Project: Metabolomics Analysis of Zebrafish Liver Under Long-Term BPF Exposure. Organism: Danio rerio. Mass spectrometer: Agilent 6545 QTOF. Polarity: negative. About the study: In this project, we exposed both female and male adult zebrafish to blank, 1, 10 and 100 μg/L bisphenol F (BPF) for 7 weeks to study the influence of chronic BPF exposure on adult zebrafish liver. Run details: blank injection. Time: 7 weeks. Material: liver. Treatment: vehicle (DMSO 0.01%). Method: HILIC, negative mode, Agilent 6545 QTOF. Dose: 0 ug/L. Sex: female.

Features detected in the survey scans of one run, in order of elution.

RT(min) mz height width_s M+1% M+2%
4.93 88.989 2.7e2 7 - -
4.96 87.010 3.1e2 9 - -
4.98 304.087 4.2e2 11 - -
5.01 180.035 3.0e2 5 - -
5.05 318.062 3.7e2 7 - -
5.05 201.802 3.1e2 5 - -
5.06 160.843 4.2e2 5 - -
5.06 162.840 4.1e2 4 - -
5.06 312.909 4.0e2 8 - -
5.06 165.042 3.4e2 17 - -
5.11 348.869 4.3e2 15 - -
5.13 172.832 4.1e2 11 - -
5.13 211.932 3.3e2 11 - -
5.15 168.837 4.2e2 8 - -
5.20 272.884 3.7e2 42 - -
5.21 157.052 3.5e2 39 - -
5.23 258.922 3.5e2 27 - -
5.23 334.992 3.1e2 5 - -
5.26 173.047 3.0e2 5 - -
5.28 292.892 3.6e2 18 - -
5.30 293.177 3.8e2 25 - -
5.30 229.073 3.4e2 29 - -
5.31 560.874 3.2e2 35 - -
5.35 311.169 3.3e2 14 - -
5.41 273.110 4.0e2 6 - -
5.41 105.937 2.6e2 9 - -
5.43 117.020 4.0e2 39 - -
5.43 322.098 3.5e2 6 - -
5.43 121.030 3.2e2 22 - -
5.43 181.071 3.1e2 9 - -
5.45 237.125 3.8e2 19 - -
5.45 339.006 3.7e2 4 - -
5.45 365.002 3.2e2 6 - -
5.45 175.072 2.8e2 9 - -
5.46 269.071 3.6e2 6 - -
5.46 174.014 3.1e2 18 - -
5.48 307.115 3.4e2 8 - -
5.48 123.903 2.9e2 13 - -
5.50 157.125 3.7e2 34 - -
5.51 101.062 2.6e2 9 - -
5.54 211.002 4.0e2 7 - -
5.56 145.015 3.0e2 12 - -
5.58 190.036 3.8e2 18 - -
5.59 237.125 3.4e2 9 - -
5.59 205.083 3.4e2 7 - -
5.61 348.142 4.1e2 4 - -
5.64 201.041 2.9e2 9 - -
5.66 256.237 3.4e2 17 - -
5.69 87.046 3.7e2 38 - -
5.71 155.036 3.6e2 10 - -
5.73 127.041 3.9e2 6 - -
5.73 105.937 3.9e2 14 - -
5.74 145.052 3.1e2 6 - -
5.76 188.033 3.6e2 6 - -
5.76 97.030 3.0e2 7 - -
5.78 377.073 4.0e2 10 - -
5.81 402.022 4.3e2 14 - -
5.84 121.030 3.6e2 39 - -
5.86 455.098 3.5e2 6 - -
5.86 154.948 3.1e2 10 - -
5.86 192.023 2.5e2 10 - -
5.88 201.041 3.6e2 9 - -
5.88 100.987 2.5e2 9 - -
5.89 239.024 3.0e2 5 - -
5.93 349.162 3.7e2 6 - -
5.93 546.172 3.4e2 4 - -
5.93 282.034 3.2e2 5 - -
5.94 107.036 3.7e2 7 - -
5.96 236.079 3.7e2 5 - -
5.98 143.109 3.3e2 14 - -
6.03 157.125 3.5e2 16 - -
6.09 100.987 2.5e2 6 - -
6.13 253.003 4.2e2 5 - -
6.16 256.237 2.4e2 9 - -
6.17 278.999 3.5e2 7 - -
6.27 108.014 3.4e2 5 - -
6.27 80.966 3.1e2 15 - -
6.37 560.874 2.6e2 4 - -
6.41 143.109 3.1e2 18 - -
6.42 105.937 2.7e2 9 - -
6.46 292.058 3.5e2 4 - -
6.46 365.136 3.2e2 7 - -
6.47 187.026 3.4e2 7 - -
6.47 320.028 3.0e2 6 - -
6.51 159.031 3.1e2 9 - -
6.54 105.937 2.5e2 9 - -
6.59 267.073 4.0e2 5 - -
6.59 293.176 3.6e2 19 - -
6.59 121.030 3.3e2 21 - -
6.61 90.973 2.6e2 10 - -
6.62 170.998 3.7e2 26 - -
6.62 174.956 3.5e2 9 - -
6.62 237.125 2.7e2 20 - -
6.67 173.959 4.2e2 10 - -
6.67 87.046 2.9e2 36 - -
6.69 551.146 3.4e2 8 - -
6.76 324.095 4.0e2 4 - -
6.77 135.032 3.4e2 14 - -
6.77 143.109 3.3e2 17 - -
6.80 531.078 4.0e2 4 - -
6.80 100.987 3.2e2 22 - -
6.82 766.108 4.1e2 5 - -
6.82 382.551 3.3e2 6 - -
6.85 157.124 2.7e2 11 - -
6.89 258.040 4.1e2 6 - -
6.99 339.904 2.9e2 52 - -
7.00 256.237 2.8e2 10 - -
7.04 85.013 3.0e2 10 - -
7.05 166.015 4.3e2 7 - -
7.14 152.013 3.4e2 6 - -
7.15 200.070 2.8e2 5 - -
7.20 209.014 3.9e2 4 - -
7.24 90.973 3.2e2 20 - -
7.25 129.020 3.6e2 7 - -
7.27 191.021 3.3e2 12 - -
7.29 270.029 3.9e2 6 - -
7.29 193.037 3.0e2 6 - -
7.30 229.013 4.2e2 8 - -
7.30 496.994 3.5e2 4 - -
7.30 157.125 3.1e2 12 - -
7.32 143.109 3.5e2 24 - -
7.32 105.937 2.9e2 10 - -
7.34 324.946 4.2e2 4 - -
7.34 82.955 4.2e2 19 - -
7.34 256.236 2.8e2 7 - -
7.34 87.046 2.6e2 10 - -
7.39 160.026 4.2e2 4 - -
7.47 695.087 3.8e2 4 - -
7.50 425.018 4.1e2 6 - -
7.58 123.981 4.1e2 9 - -
7.60 157.124 2.4e2 8 - -
7.62 272.948 3.4e2 5 - -
7.63 304.989 3.9e2 5 - -
7.67 80.966 3.5e2 9 - -
7.68 322.045 3.9e2 6 - -
7.68 176.937 3.5e2 8 - -
7.73 157.125 2.8e2 12 - -
7.75 393.045 3.3e2 6 - -
7.78 416.967 3.8e2 5 - -
7.80 85.013 3.7e2 8 - -
7.82 166.055 2.9e2 19 - -
7.88 105.937 3.3e2 9 - -
7.88 143.109 3.0e2 9 - -
7.98 262.964 4.0e2 4 - -
8.00 209.031 3.9e2 4 - -
8.00 163.026 3.8e2 25 - -
8.00 82.955 3.1e2 21 - -
8.02 306.076 4.0e2 7 - -
8.11 87.046 3.3e2 9 - -
8.11 85.013 3.1e2 8 - -
8.20 90.973 4.1e2 50 - -
8.23 88.989 3.5e2 12 - -
8.28 122.968 3.5e2 10 - -
8.30 588.075 3.6e2 5 - -
8.31 85.013 3.7e2 12 - -
8.35 143.109 2.8e2 15 - -
8.38 338.816 3.1e2 4 - -
8.40 374.774 3.2e2 4 - -
8.40 320.844 3.1e2 6 - -
8.43 182.912 3.4e2 4 - -
8.45 276.855 3.2e2 6 - -
8.55 442.017 3.3e2 5 - -
8.60 105.937 3.1e2 40 - -
8.66 228.932 3.2e2 7 - -
8.76 85.013 2.9e2 24 - -
8.89 115.077 4.2e2 131 - -
8.94 87.046 2.6e2 6 - -
9.04 143.109 3.2e2 7 - -
9.36 143.109 2.7e2 12 - -
9.46 293.177 3.3e2 38 - -
9.61 85.013 3.0e2 25 - -
9.74 143.109 2.7e2 9 - -
9.77 157.124 2.6e2 12 - -
9.99 85.013 2.6e2 11 - -
10.00 191.020 3.5e2 16 - -
10.02 143.109 3.3e2 21 - -
10.07 560.874 2.4e2 9 - -
10.30 310.903 3.1e2 8 - -
10.44 310.903 3.1e2 5 - -
10.90 310.903 3.1e2 12 - -
11.26 143.109 2.8e2 11 - -
11.41 310.903 4.0e2 25 - -
11.41 116.929 2.6e2 9 - -
11.50 85.013 2.8e2 11 - -
11.68 115.077 4.2e2 64 - -
11.71 249.976 2.6e2 14 - -
11.94 115.077 2.6e2 7 - -
12.23 249.977 2.9e2 8 - -
12.33 115.077 3.3e2 11 - -
12.66 115.077 3.1e2 7 - -
12.99 115.077 3.2e2 12 - -
13.04 156.946 2.8e2 9 - -
13.83 133.015 3.0e2 30 - -
14.13 115.077 2.5e2 8 - -
14.17 173.959 2.8e2 7 - -
14.45 105.937 2.9e2 15 - -
14.73 96.961 3.8e2 72 - -
15.97 292.891 2.9e2 4 - -
16.01 105.937 4.2e2 89 - -
16.07 280.984 3.5e2 23 - -
